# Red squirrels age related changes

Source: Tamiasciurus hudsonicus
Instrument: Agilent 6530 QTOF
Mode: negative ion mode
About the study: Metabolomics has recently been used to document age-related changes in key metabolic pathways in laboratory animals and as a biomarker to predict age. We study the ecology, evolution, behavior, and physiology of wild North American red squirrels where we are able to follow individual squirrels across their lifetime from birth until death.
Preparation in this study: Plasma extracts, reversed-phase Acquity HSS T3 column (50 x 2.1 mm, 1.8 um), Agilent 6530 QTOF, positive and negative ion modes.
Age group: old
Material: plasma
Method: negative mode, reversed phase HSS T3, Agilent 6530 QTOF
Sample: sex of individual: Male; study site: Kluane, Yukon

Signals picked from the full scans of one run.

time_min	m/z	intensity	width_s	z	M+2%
23.24	666.455	5.9e3	4	1	26
23.24	725.493	4.4e3	4	1	33
23.24	963.756	4.2e3	3	1	-
23.24	889.753	3.9e3	3	1	-
23.24	957.741	3.8e3	3	1	32
23.24	648.469	3.4e3	4	-	-
23.24	647.476	3.3e3	3	-	-
23.24	400.175	3.0e3	3	-	-
23.24	418.162	2.3e3	3	-	-
23.24	191.861	2.2e3	2	-	-
23.24	381.194	2.1e3	3	-	-
23.24	688.450	2.1e3	5	-	-
23.24	653.464	2.1e3	5	-	-
23.24	437.198	2.0e3	4	-	-
23.24	193.857	2.0e3	3	-	-
23.24	477.201	2.0e3	3	-	-
23.24	487.299	1.7e3	5	-	-
23.24	450.184	1.7e3	4	-	-
23.24	689.451	1.6e3	4	-	-
23.24	804.429	1.4e3	2	1	-
23.24	382.192	1.4e3	3	-	-
23.25	409.136	4.1e3	6	-	-
23.25	597.360	3.8e3	2	1	-
23.26	398.215	2.9e3	5	-	-
23.26	481.210	2.0e3	5	-	-
23.27	818.554	5.6e3	4	1	22
23.27	593.362	5.6e3	3	1	-
23.28	431.195	6.7e3	4	1	-
23.28	603.392	4.9e3	3	1	13
23.29	635.412	6.4e3	3	1	-
23.30	637.394	6.3e3	4	1	-
23.30	720.499	4.2e3	4	-	-
23.30	721.499	3.5e3	4	1	46
23.30	536.372	2.9e3	3	1	-
23.30	703.495	2.2e3	3	-	-
23.30	497.214	1.8e3	3	-	-
23.31	746.516	8.7e3	3	1	27
23.31	409.206	8.4e3	3	-	-
23.31	457.216	7.9e3	3	-	-
23.31	624.425	7.6e3	4	-	-
23.31	428.181	7.1e3	3	-	-
23.31	345.256	6.7e3	4	-	-
23.31	367.238	4.4e3	3	-	-
23.31	447.184	4.2e3	3	-	-
23.31	410.210	4.2e3	2	1	-
23.31	445.255	4.2e3	3	-	-
23.31	439.219	3.8e3	3	-	-
23.31	459.211	3.4e3	3	-	-
23.31	496.213	3.2e3	5	-	-
23.31	359.295	3.2e3	3	1	-
23.31	355.285	3.2e3	4	1	-
23.31	449.181	3.1e3	4	-	-
23.31	472.206	3.0e3	4	-	-
23.31	702.490	3.0e3	2	-	-
23.31	430.180	3.0e3	4	-	-
23.31	429.190	2.8e3	9	-	-
23.31	437.156	2.8e3	3	-	-
23.31	347.256	2.6e3	3	-	-
23.31	590.457	2.5e3	3	1	39
23.31	641.548	2.4e3	2	1	-
23.31	513.245	2.3e3	3	-	-
23.31	369.238	1.9e3	4	-	-
23.31	507.232	1.7e3	2	-	-
23.31	613.222	1.5e3	4	1	-
23.31	709.528	1.4e3	3	-	-
23.32	438.209	6.6e3	4	-	-
23.32	409.311	2.5e3	4	1	-
23.32	627.224	2.1e3	5	1	-
23.32	486.189	1.9e3	4	-	-
23.32	312.298	1.6e3	3	-	-
23.32	473.209	1.5e3	4	-	-
23.32	760.493	1.4e3	3	-	-
23.33	531.350	1.7e3	3	-	-
23.33	613.213	1.6e3	5	1	-
23.34	844.570	2.8e3	4	1	-
23.34	433.235	2.2e3	4	-	-
23.34	930.557	1.5e3	8	1	37
23.34	864.570	1.5e3	15	-	-
23.34	242.945	1.5e3	5	-	-
23.36	650.441	4.1e3	4	1	-
23.36	816.539	3.5e3	7	1	-
23.37	860.566	6.9e3	7	-	-
23.37	928.554	1.8e3	12	-	-
23.37	412.198	1.7e3	5	-	-
23.37	242.942	1.7e3	11	-	-
23.38	426.208	3.2e3	4	-	-
23.38	460.206	2.7e3	4	-	-
23.38	197.021	1.7e3	4	-	-
23.38	469.263	1.7e3	18	-	-
23.38	615.221	1.6e3	4	1	-
23.38	446.194	1.5e3	7	-	-
23.39	470.235	8.1e3	3	1	-
23.39	119.036	7.8e3	4	-	-
23.39	591.424	3.4e3	3	-	-
23.39	423.227	3.2e3	19	-	-
23.39	722.512	3.2e3	3	1	39
23.39	708.499	3.2e3	3	1	-
23.39	397.336	3.0e3	3	-	-
23.39	333.257	2.9e3	3	-	-
23.39	365.265	2.7e3	4	-	-
